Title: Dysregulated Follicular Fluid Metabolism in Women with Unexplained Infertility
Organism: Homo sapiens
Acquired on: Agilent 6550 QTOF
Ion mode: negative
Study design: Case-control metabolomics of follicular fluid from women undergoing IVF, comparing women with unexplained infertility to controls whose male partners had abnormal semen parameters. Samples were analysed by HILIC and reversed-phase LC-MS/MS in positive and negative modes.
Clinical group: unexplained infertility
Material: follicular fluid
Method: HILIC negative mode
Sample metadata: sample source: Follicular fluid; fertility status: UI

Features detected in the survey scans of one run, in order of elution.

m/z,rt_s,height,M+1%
357.9939,786,4.1e2,-
397.1663,786,4.0e2,-
127.0013,786,3.6e2,-
188.0522,786,2.6e2,-
297.0788,789,9.4e2,-
217.1036,789,4.2e2,-
182.0433,789,4.1e2,-
276.9738,789,3.8e2,-
138.8561,789,3.8e2,-
525.2471,789,3.1e2,-
318.0921,790,4.7e2,-
305.1125,790,4.6e2,-
515.0588,790,4.0e2,-
281.0465,790,3.4e2,-
325.1789,790,3.3e2,-
220.0607,791,7.9e2,-
369.0954,791,7.2e2,-
442.0959,791,6.6e2,-
156.8910,791,3.5e2,-
198.8714,791,2.8e2,-
310.0918,793,6.7e2,-
383.1754,793,5.3e2,-
352.1145,793,4.9e2,-
132.0275,793,4.8e2,-
222.9872,793,4.7e2,-
367.1118,793,4.7e2,-
386.1461,793,3.4e2,-
321.0660,795,6.6e2,-
134.9877,795,5.5e2,-
299.0182,795,5.3e2,-
335.1243,795,4.9e2,-
501.1702,795,4.7e2,-
158.9756,795,4.1e2,-
560.1906,795,3.7e2,-
369.0183,795,3.2e2,-
144.0262,795,3.2e2,-
236.0721,796,4.2e2,-
333.0707,796,4.1e2,-
387.0965,796,4.0e2,-
255.2282,796,3.5e2,-
323.0660,796,3.4e2,-
490.1559,796,3.1e2,-
168.9788,797,7.7e2,-
261.8876,797,5.1e2,-
357.9900,797,3.5e2,-
419.1188,800,6.7e2,-
432.1246,800,6.1e2,-
334.1385,800,5.9e2,-
121.0270,800,4.8e2,-
424.0900,800,4.4e2,-
363.1341,800,4.2e2,-
371.9001,801,1.3e3,-
335.9237,801,1.3e3,-
200.8013,801,8.0e2,-
473.0700,801,5.9e2,-
309.1691,801,5.1e2,-
135.8914,801,4.6e2,-
164.0297,801,4.4e2,-
311.1647,801,4.1e2,-
239.0166,801,4.1e2,-
350.0802,801,3.8e2,-
209.0623,801,3.8e2,-
268.0785,802,5.3e2,-
273.0294,802,5.0e2,-
258.0559,802,4.4e2,-
376.0901,802,4.1e2,-
516.5635,802,3.7e2,-
187.0671,805,6.2e2,-
442.0659,805,5.6e2,-
502.0670,805,4.6e2,-
358.0882,805,2.9e2,-
502.2030,807,5.1e2,-
474.1621,807,4.7e2,-
344.0360,807,4.6e2,-
270.9380,807,4.6e2,-
440.1122,807,4.6e2,-
113.0214,807,4.3e2,-
177.9063,807,3.6e2,-
429.0678,807,3.3e2,-
157.8585,807,3.0e2,-
201.8304,808,8.6e2,-
238.0478,808,6.4e2,-
126.0182,808,4.8e2,-
343.0673,808,3.7e2,-
263.0465,808,3.7e2,-
145.0295,808,3.0e2,-
193.0316,809,1.0e3,-
349.0818,809,5.8e2,-
203.0553,809,4.3e2,-
270.0356,809,3.3e2,-
297.0772,812,9.8e2,-
306.0558,812,6.8e2,-
165.0165,812,6.7e2,-
229.1152,812,4.9e2,-
279.0344,812,4.8e2,-
323.0921,812,4.5e2,-
261.1299,812,3.9e2,-
276.9752,812,3.6e2,-
399.0365,812,3.1e2,-
192.0542,813,9.7e2,-
